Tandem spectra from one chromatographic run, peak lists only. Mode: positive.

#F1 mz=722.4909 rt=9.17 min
663.454 | 100%
664.460 | 53%
439.201 | 40%
551.328 | 38%
495.263 | 36%
383.139 | 32%
607.391 | 22%
327.073 | 21%
552.332 | 19%
665.468 | 16%
496.263 | 16%
328.075 | 11%
167.110 | 9%
608.410 | 7%
115.074 | 6%
349.208 | 6%
207.138 | 6%
497.274 | 6%
241.161 | 5%
309.227 | 5%
285.148 | 5%
195.146 | 5%
109.104 | 5%
720.512 | 5%
440.206 | 5%
111.087 | 4%
503.116 | 4%
308.118 | 4%
361.240 | 4%
88.048 | 4%
165.090 | 4%
272.272 | 4%
464.313 | 4%
251.044 | 4%
527.377 | 4%
95.060 | 4%

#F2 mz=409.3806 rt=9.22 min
409.376 | 100%
163.151 | 26%
259.242 | 25%
217.193 | 23%
95.080 | 14%
211.134 | 13%
164.155 | 12%
325.318 | 12%
161.136 | 11%
133.097 | 11%
175.110 | 11%
257.044 | 11%
93.069 | 10%
215.196 | 10%
299.270 | 10%
215.175 | 9%
391.364 | 9%
191.175 | 9%
339.299 | 8%
231.210 | 8%
137.135 | 8%
313.298 | 8%
175.146 | 8%
147.117 | 7%
269.225 | 7%
327.299 | 7%
219.206 | 6%
178.164 | 6%
393.268 | 6%
218.191 | 6%
392.247 | 4%
271.243 | 3%

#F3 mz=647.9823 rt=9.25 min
173.153 | 100%
117.090 | 93%
115.111 | 85%
175.131 | 80%
233.174 | 49%
291.215 | 30%
115.075 | 18%
231.194 | 16%
349.255 | 14%
407.300 | 12%
101.095 | 8%
174.155 | 8%
234.179 | 8%
176.135 | 7%
116.115 | 7%
157.124 | 6%
99.078 | 5%
159.136 | 5%
465.339 | 4%
523.379 | 4%
292.215 | 3%
350.260 | 3%
289.237 | 3%
177.137 | 3%
97.101 | 2%
231.158 | 2%
367.280 | 2%
87.043 | 2%
118.089 | 2%
251.182 | 2%
524.383 | 2%

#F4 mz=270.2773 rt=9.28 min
233.153 | 100%
235.128 | 85%
251.246 | 64%
155.070 | 59%
253.173 | 49%
253.109 | 44%
217.187 | 21%

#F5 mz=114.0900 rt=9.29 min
114.090 | 100%
96.044 | 11%

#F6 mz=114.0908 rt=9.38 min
114.090 | 100%
113.071 | 17%
114.028 | 13%
113.055 | 10%

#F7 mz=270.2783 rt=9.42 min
270.276 | 100%
175.114 | 20%
139.105 | 20%
169.117 | 19%
193.123 | 19%
211.137 | 18%
195.094 | 14%
219.214 | 14%
235.198 | 11%
213.112 | 8%
253.749 | 7%
254.787 | 5%

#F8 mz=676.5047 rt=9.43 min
173.153 | 100%
117.090 | 89%
175.132 | 68%
115.111 | 57%
233.174 | 49%
349.258 | 18%
231.194 | 14%
291.217 | 14%
465.343 | 11%
174.160 | 10%
407.300 | 9%
176.133 | 9%
115.073 | 8%
350.257 | 7%
234.178 | 6%
173.115 | 5%
101.094 | 5%
367.271 | 5%
249.209 | 5%
116.115 | 4%
157.121 | 4%
292.220 | 4%
408.307 | 4%
483.355 | 3%
581.430 | 3%
203.166 | 3%
159.138 | 3%
289.202 | 3%
193.148 | 3%
231.158 | 3%
307.205 | 3%
599.448 | 3%
425.305 | 3%
542.401 | 3%
99.081 | 2%
289.232 | 2%

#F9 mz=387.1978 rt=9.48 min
387.199 | 100%
193.125 | 31%
167.110 | 26%
177.161 | 25%
341.188 | 25%
247.132 | 18%
385.293 | 18%
115.040 | 16%
385.017 | 16%
358.188 | 14%
385.197 | 8%
287.136 | 6%

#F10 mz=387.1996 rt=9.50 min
387.197 | 100%
385.258 | 26%
99.080 | 16%
303.135 | 11%
291.139 | 8%
233.150 | 7%
385.216 | 4%
339.335 | 3%

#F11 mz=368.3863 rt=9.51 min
368.386 | 100%
111.081 | 12%
353.213 | 12%
89.060 | 11%
325.199 | 9%
284.297 | 8%
231.207 | 8%
111.115 | 8%
214.114 | 7%
137.053 | 7%
205.187 | 7%
349.203 | 7%
123.115 | 7%
326.329 | 7%
299.060 | 7%
366.367 | 6%
366.148 | 6%
349.308 | 6%
285.064 | 5%
314.218 | 4%

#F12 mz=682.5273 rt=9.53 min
682.526 | 100%
117.089 | 42%
173.152 | 33%
115.108 | 31%
233.173 | 24%
87.047 | 17%
99.049 | 17%
257.139 | 14%
631.901 | 14%
314.315 | 14%
268.155 | 13%
339.178 | 13%
425.255 | 13%
679.533 | 13%
127.072 | 13%
407.296 | 12%
445.132 | 11%
442.334 | 11%
680.550 | 11%
606.370 | 10%
307.249 | 10%
367.282 | 10%
234.176 | 10%
249.154 | 10%
288.249 | 10%
281.264 | 10%
175.132 | 9%
599.938 | 9%
231.160 | 9%
410.134 | 9%
679.457 | 9%
237.187 | 8%
256.230 | 8%
513.262 | 8%
680.683 | 8%
249.200 | 8%

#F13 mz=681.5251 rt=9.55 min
681.526 | 100%
175.131 | 18%
281.239 | 18%
679.566 | 11%
173.105 | 11%
341.170 | 9%
111.079 | 9%
117.091 | 9%
204.110 | 9%
349.256 | 9%
465.340 | 9%
193.044 | 9%
237.141 | 8%
254.250 | 8%
382.399 | 8%
309.223 | 8%
194.128 | 7%
425.207 | 7%
594.515 | 7%
297.306 | 7%
87.046 | 7%
513.248 | 7%
661.686 | 7%
341.197 | 7%
157.121 | 6%
195.132 | 6%
383.271 | 6%
165.103 | 6%
349.379 | 6%
191.124 | 6%
249.129 | 6%
173.165 | 6%
229.110 | 6%
240.143 | 6%
293.967 | 6%
311.295 | 6%

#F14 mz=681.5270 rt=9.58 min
681.525 | 100%
679.452 | 27%
167.112 | 18%
307.267 | 17%
143.106 | 15%
365.135 | 14%
231.146 | 13%
256.159 | 13%
115.076 | 13%
117.088 | 13%
271.178 | 11%
177.147 | 11%
277.171 | 11%
307.186 | 11%
127.072 | 11%
661.436 | 11%
89.059 | 10%
281.241 | 10%
437.186 | 10%
131.035 | 10%
163.080 | 10%
353.138 | 9%
620.593 | 9%
662.631 | 9%
679.534 | 9%
378.232 | 9%
627.623 | 8%
118.091 | 8%
363.305 | 8%
183.105 | 7%
119.078 | 7%
645.501 | 7%
679.589 | 7%
267.084 | 6%
351.198 | 6%
483.948 | 6%

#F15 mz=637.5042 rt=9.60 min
637.501 | 100%
181.124 | 17%
101.060 | 14%
239.156 | 13%
301.225 | 13%
408.311 | 12%
449.322 | 12%
267.115 | 11%
492.377 | 11%
259.111 | 11%
429.298 | 11%
635.392 | 11%
361.228 | 10%
289.096 | 10%
231.203 | 10%
369.289 | 9%
409.410 | 9%
581.429 | 8%
561.367 | 8%
617.569 | 8%
367.258 | 8%
618.595 | 7%
279.202 | 6%
635.456 | 5%
471.416 | 5%

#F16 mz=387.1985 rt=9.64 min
387.203 | 100%
125.025 | 30%
111.080 | 24%
187.105 | 22%
249.143 | 17%
289.217 | 15%
341.200 | 15%
329.011 | 15%
239.126 | 14%
310.170 | 14%
309.171 | 13%
310.205 | 13%
345.197 | 13%
385.290 | 11%
385.338 | 11%
385.271 | 10%
384.071 | 9%
380.921 | 4%

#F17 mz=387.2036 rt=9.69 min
385.257 | 100%
173.122 | 37%
311.180 | 35%
322.223 | 35%
247.167 | 33%
225.043 | 32%
109.099 | 31%
193.148 | 30%
283.024 | 27%
129.089 | 26%
283.147 | 22%
169.030 | 21%
219.204 | 21%
351.259 | 19%
339.355 | 18%
385.222 | 18%
168.073 | 18%
293.175 | 14%
340.099 | 7%

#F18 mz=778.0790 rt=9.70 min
693.991 | 100%
778.089 | 34%
736.038 | 24%
215.163 | 14%
309.284 | 12%
133.084 | 11%
342.938 | 11%
410.943 | 11%
285.272 | 10%
297.925 | 10%
144.099 | 10%
175.138 | 9%
694.990 | 9%
117.091 | 9%
331.251 | 9%
174.123 | 8%
233.159 | 8%
281.243 | 8%
115.113 | 8%
774.589 | 8%
111.079 | 8%
737.045 | 8%
179.105 | 8%
409.957 | 8%
717.585 | 8%
698.475 | 7%
267.237 | 7%
264.193 | 7%
367.994 | 7%
349.261 | 6%
429.951 | 6%
253.214 | 6%
760.722 | 6%
215.139 | 6%
268.995 | 6%
383.141 | 6%

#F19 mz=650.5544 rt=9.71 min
650.546 | 100%
402.333 | 20%
334.273 | 16%
647.443 | 13%
329.156 | 10%
247.163 | 9%
335.287 | 8%
104.074 | 8%
159.116 | 8%
258.127 | 8%
141.084 | 7%
311.259 | 7%
142.087 | 6%
167.103 | 6%
633.488 | 6%
337.117 | 6%
647.509 | 6%
213.119 | 6%
648.413 | 6%
284.267 | 5%
285.274 | 5%
420.308 | 5%
435.228 | 5%
384.334 | 5%
345.316 | 5%
242.157 | 5%
648.436 | 5%
167.161 | 4%
607.049 | 4%
648.509 | 4%
253.214 | 4%
494.333 | 4%
346.263 | 4%
551.492 | 4%
339.280 | 4%
648.590 | 4%

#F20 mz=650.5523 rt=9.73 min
650.553 | 100%
403.341 | 18%
334.266 | 17%
402.332 | 14%
647.415 | 13%
647.457 | 13%
269.243 | 9%
349.244 | 8%
231.152 | 8%
335.282 | 8%
338.109 | 7%
190.168 | 7%
175.061 | 6%
178.158 | 6%
291.215 | 6%
115.108 | 6%
565.474 | 6%
629.468 | 6%
337.106 | 5%
213.108 | 5%
184.130 | 5%
232.205 | 5%
240.157 | 5%
265.191 | 5%
311.245 | 5%
423.169 | 5%
647.556 | 5%
648.565 | 5%
274.254 | 5%
432.339 | 5%
161.130 | 5%
446.347 | 5%
549.528 | 5%
523.388 | 5%
113.055 | 4%
630.677 | 4%

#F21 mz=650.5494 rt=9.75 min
650.549 | 100%
334.272 | 26%
402.340 | 17%
337.106 | 9%
648.450 | 9%
365.135 | 7%
266.200 | 6%
253.210 | 6%
143.113 | 6%
183.106 | 6%
313.276 | 6%
81.069 | 5%
161.123 | 5%
194.201 | 5%
390.174 | 5%
647.409 | 5%
254.218 | 5%
258.225 | 5%
269.258 | 5%
163.147 | 4%
307.186 | 4%
285.244 | 4%
646.573 | 4%
125.074 | 4%
142.083 | 4%
96.087 | 4%
233.181 | 4%
291.217 | 4%
405.360 | 4%
196.131 | 4%
214.137 | 4%
335.236 | 3%
634.592 | 3%
117.092 | 3%
394.391 | 3%
328.294 | 3%

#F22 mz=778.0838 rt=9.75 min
693.991 | 100%
778.092 | 30%
736.049 | 24%
694.991 | 23%
541.980 | 19%
267.231 | 18%
506.345 | 16%
161.119 | 15%
181.102 | 14%
503.315 | 13%
253.220 | 13%
336.358 | 13%
264.173 | 13%
232.149 | 12%
638.471 | 11%
775.585 | 11%
215.163 | 11%
157.125 | 11%
135.079 | 10%
350.368 | 10%
295.257 | 10%
376.403 | 10%
281.254 | 9%
400.306 | 9%
327.979 | 9%
473.462 | 9%
442.201 | 9%
273.263 | 9%
434.956 | 9%
162.967 | 8%
228.913 | 8%
259.164 | 8%
173.110 | 8%
735.958 | 8%
445.296 | 7%
564.978 | 7%

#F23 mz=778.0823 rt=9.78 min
693.988 | 100%
736.059 | 37%
267.230 | 36%
778.082 | 35%
281.243 | 35%
225.051 | 31%
292.237 | 28%
694.984 | 28%
561.968 | 23%
737.034 | 22%
101.093 | 21%
115.077 | 20%
175.133 | 20%
232.213 | 20%
117.089 | 19%
297.939 | 18%
549.400 | 17%
774.478 | 17%
533.326 | 16%
446.304 | 16%
759.760 | 16%
270.250 | 15%
672.657 | 15%
761.643 | 15%
252.966 | 15%
273.220 | 15%
173.154 | 14%
300.064 | 14%
255.233 | 14%
736.000 | 14%
765.499 | 14%
325.204 | 14%
489.288 | 14%
299.058 | 14%
491.248 | 14%
245.949 | 13%

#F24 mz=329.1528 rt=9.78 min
139.117 | 100%
142.061 | 61%
327.172 | 59%
209.151 | 53%
210.138 | 51%
225.107 | 50%
327.336 | 43%
327.133 | 40%
240.878 | 28%
203.139 | 25%
293.130 | 17%

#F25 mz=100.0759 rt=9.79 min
100.073 | 100%
99.058 | 16%

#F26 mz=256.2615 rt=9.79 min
256.260 | 100%
239.204 | 22%
127.076 | 20%
237.147 | 19%
163.085 | 15%
199.138 | 14%
240.227 | 13%

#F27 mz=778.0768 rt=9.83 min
693.998 | 100%
778.084 | 45%
175.132 | 44%
173.152 | 28%
267.226 | 27%
736.036 | 21%
117.088 | 16%
291.218 | 16%
392.210 | 15%
281.246 | 15%
775.571 | 13%
237.941 | 13%
561.973 | 13%
113.062 | 12%
356.166 | 12%
177.109 | 11%
257.224 | 11%
97.059 | 11%
371.258 | 10%
290.231 | 10%
185.079 | 10%
637.441 | 10%
282.268 | 10%
291.146 | 10%
469.954 | 10%
737.037 | 9%
101.087 | 9%
231.188 | 9%
473.923 | 9%
694.970 | 9%
246.922 | 9%
255.224 | 9%
579.961 | 9%
693.896 | 9%
279.200 | 9%
562.963 | 9%

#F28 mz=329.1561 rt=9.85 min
329.159 | 100%
245.897 | 23%
125.100 | 22%
111.113 | 21%
235.138 | 20%
253.110 | 20%
295.247 | 19%
233.119 | 15%
95.082 | 15%
277.176 | 14%
327.245 | 14%
133.083 | 12%
327.260 | 11%
311.295 | 11%
153.121 | 4%

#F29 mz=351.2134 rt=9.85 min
257.189 | 100%
210.101 | 85%
349.224 | 68%
137.123 | 65%
81.004 | 59%
149.125 | 57%
317.206 | 52%
294.139 | 51%
349.255 | 49%
207.177 | 44%

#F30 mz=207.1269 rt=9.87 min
207.131 | 100%
166.106 | 32%
165.119 | 22%
167.201 | 9%

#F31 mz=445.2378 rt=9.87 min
445.239 | 100%
165.168 | 27%
107.081 | 25%
232.958 | 19%
399.244 | 18%
331.160 | 15%
388.162 | 15%
390.307 | 15%
305.212 | 13%
443.226 | 12%
443.281 | 12%
208.110 | 12%
213.120 | 12%
167.052 | 11%
443.321 | 10%

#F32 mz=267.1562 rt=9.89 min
267.154 | 100%
249.151 | 17%
169.126 | 14%
148.113 | 13%
265.122 | 11%
119.088 | 9%
248.089 | 6%
250.140 | 3%
229.189 | 2%

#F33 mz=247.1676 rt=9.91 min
124.085 | 100%
148.081 | 10%
125.084 | 10%
192.095 | 7%
165.119 | 6%
165.106 | 5%
161.108 | 5%
206.136 | 4%

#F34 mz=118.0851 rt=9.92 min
118.086 | 100%
98.951 | 10%

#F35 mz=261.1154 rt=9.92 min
124.089 | 100%
184.902 | 75%
244.137 | 66%
200.119 | 65%
185.083 | 61%
138.104 | 49%
259.189 | 48%

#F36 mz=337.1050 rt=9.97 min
337.103 | 100%
124.089 | 7%
288.880 | 6%
290.877 | 6%
230.896 | 5%
199.111 | 5%
230.151 | 5%
289.904 | 5%
335.208 | 5%
322.829 | 5%
179.008 | 4%
315.881 | 3%
312.055 | 3%
335.116 | 3%
261.884 | 3%
292.884 | 3%
333.964 | 2%
256.915 | 2%
291.867 | 2%

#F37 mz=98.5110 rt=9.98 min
87.005 | 100%
97.008 | 42%
88.002 | 40%
96.006 | 21%
77.996 | 13%
89.964 | 12%

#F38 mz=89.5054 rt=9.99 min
87.002 | 100%
77.997 | 9%
86.005 | 5%
81.939 | 4%
88.005 | 3%
87.078 | 3%

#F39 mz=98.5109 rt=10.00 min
87.004 | 100%
88.001 | 22%
77.999 | 11%
96.008 | 8%
83.950 | 7%
90.963 | 6%

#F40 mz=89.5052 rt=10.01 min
87.004 | 100%
77.997 | 5%
88.001 | 4%
86.016 | 3%
81.936 | 2%

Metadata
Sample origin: Homo sapiens
Instrument: maXis
Preparation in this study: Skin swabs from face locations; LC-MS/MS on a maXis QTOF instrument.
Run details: time: day 1, 4 hours after first use; treatment: Colgate facial cleanser; material: facial skin swab
Data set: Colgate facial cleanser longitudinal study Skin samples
